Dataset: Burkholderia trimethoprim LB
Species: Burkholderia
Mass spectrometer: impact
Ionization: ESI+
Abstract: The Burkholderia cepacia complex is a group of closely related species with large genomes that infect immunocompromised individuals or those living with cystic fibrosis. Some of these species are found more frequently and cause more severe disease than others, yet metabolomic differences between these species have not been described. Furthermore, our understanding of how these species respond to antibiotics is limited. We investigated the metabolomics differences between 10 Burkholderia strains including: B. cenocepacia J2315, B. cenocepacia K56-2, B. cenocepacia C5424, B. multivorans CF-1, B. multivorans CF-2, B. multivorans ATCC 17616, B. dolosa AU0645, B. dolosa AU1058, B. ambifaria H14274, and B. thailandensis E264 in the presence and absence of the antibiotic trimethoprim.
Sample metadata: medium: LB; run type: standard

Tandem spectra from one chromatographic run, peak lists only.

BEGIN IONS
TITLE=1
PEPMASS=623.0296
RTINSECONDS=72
623.028 100
540.006 80
477.989 57
475.992 42
END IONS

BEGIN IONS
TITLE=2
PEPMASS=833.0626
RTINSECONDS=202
293.014 100
294.017 12
563.038 11
295.010 7
271.031 3
END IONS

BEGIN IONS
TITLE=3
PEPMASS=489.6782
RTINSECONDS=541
489.676 100
333.111 64
342.117 47
319.096 43
328.102 37
268.096 25
314.085 18
305.080 16
334.114 5
343.121 5
370.096 5
269.098 4
320.098 4
329.104 3
388.107 2
342.064 2
240.069 2
END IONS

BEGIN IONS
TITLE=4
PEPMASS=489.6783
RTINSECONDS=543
489.676 100
333.112 67
319.095 45
342.117 44
328.102 37
268.096 26
305.080 17
314.088 15
343.120 6
334.116 6
370.095 5
269.102 4
320.100 4
329.102 3
240.069 3
388.104 3
324.054 2
342.065 2
306.083 2
END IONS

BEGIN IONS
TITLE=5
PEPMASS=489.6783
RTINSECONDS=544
489.676 100
333.112 82
319.096 65
342.118 59
328.102 48
268.097 39
305.081 24
314.087 22
334.115 7
370.096 6
269.100 6
343.121 5
320.099 5
329.105 4
388.106 3
240.069 3
324.055 3
315.089 3
306.083 3
280.064 2
258.082 2
END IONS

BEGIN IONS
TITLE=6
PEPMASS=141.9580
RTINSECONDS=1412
141.959 100
113.964 83
END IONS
